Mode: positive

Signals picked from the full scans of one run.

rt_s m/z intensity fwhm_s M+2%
260 611.155 5.8e1 8 -
260 435.221 2.2e1 5 -
261 130.968 4.7e1 6 -
261 128.951 4.5e1 5 -
261 186.956 3.3e1 7 -
262 141.961 3.1e1 5 -
262 112.018 2.6e1 4 -
262 799.446 1.8e1 3 -
262 111.018 3.7e1 6 -
262 737.143 2.2e1 5 -
262 301.163 1.7e1 3 -
263 798.125 7.6e1 2 -
263 593.141 3.5e1 6 -
263 355.102 7.9e1 3 -
263 472.028 5.6e1 3 -
263 202.088 2.3e1 3 -
263 304.995 1.6e1 3 -
264 577.149 6.3e1 4 -
264 567.163 5.1e1 3 -
264 408.020 2.6e1 3 -
264 484.233 7.1e1 3 -
264 771.197 4.2e1 3 -
264 316.228 3.8e1 3 -
265 1250.325 3.8e1 3 -
265 1411.373 3.4e1 2 -
265 1926.428 3.2e1 2 -
265 1273.289 2.8e1 3 -
266 1305.276 4.1e1 4 -
266 648.146 4.5e1 3 -
267 804.089 3.4e1 3 -
267 610.194 4.8e1 4 -
268 575.172 7.7e1 3 -
268 128.949 3.4e1 3 -
268 611.163 7.3e1 7 -
269 155.030 3.5e1 3 -
269 582.160 2.3e1 3 -
269 736.740 7.3e1 5 -
269 653.156 2.5e1 4 -
270 688.231 2.9e1 5 -
270 301.163 2.5e1 3 -
270 374.228 7.8e1 3 -
271 801.212 3.9e1 2 -
271 127.036 1.7e1 3 -
272 332.217 7.9e1 4 -
272 141.957 4.1e1 9 -
272 186.957 3.1e1 8 -
272 594.145 2.2e1 4 -
272 627.171 3.1e1 3 -
273 593.153 6.0e1 10 -
274 344.251 2.8e1 5 -
276 128.954 5.3e1 6 -
276 758.189 3.4e1 4 -
276 787.199 5.6e1 4 -
277 461.763 4.6e1 4 -
277 130.966 5.8e1 15 -
277 481.225 3.8e1 2 -
278 363.141 8.5e1 4 -
278 370.241 3.8e1 3 -
278 285.167 2.2e1 3 -
279 193.083 4.5e1 3 -
279 311.127 8.6e1 3 -
279 626.167 2.6e1 3 -
280 504.200 8.6e1 3 -
280 787.206 5.2e1 4 -
280 566.144 2.3e1 3 -
281 303.047 7.3e1 4 -
281 148.048 5.3e1 3 -
281 375.005 3.2e1 3 -
281 305.985 2.6e1 3 -
282 289.982 4.3e1 3 -
282 781.094 3.8e1 2 -
282 470.116 2.7e1 3 -
282 381.088 2.3e1 3 -
282 947.157 2.2e1 3 -
283 485.084 2.5e1 3 -
284 578.153 5.0e1 8 -
285 701.151 5.8e1 3 -
285 831.223 3.4e1 4 -
285 699.055 2.7e1 4 -
285 736.390 2.6e1 3 -
285 831.240 3.0e1 4 -
286 344.251 6.6e1 3 -
286 130.967 5.4e1 14 -
287 520.085 6.6e1 3 -
288 596.160 7.4e1 7 -
289 578.158 6.9e1 5 -
289 758.355 5.5e1 3 -
290 207.063 7.8e1 3 -
290 758.683 3.1e1 3 -
291 165.053 7.4e1 3 -
291 805.210 3.8e1 5 -
292 499.117 3.1e1 3 -
292 1595.308 2.8e1 3 -
292 460.128 2.7e1 2 -
292 1511.414 1.9e1 3 -
292 1543.406 1.9e1 3 -
292 177.055 5.9e1 5 -
292 211.133 5.1e1 4 -
293 566.146 3.7e1 3 -
293 776.476 3.5e1 3 -
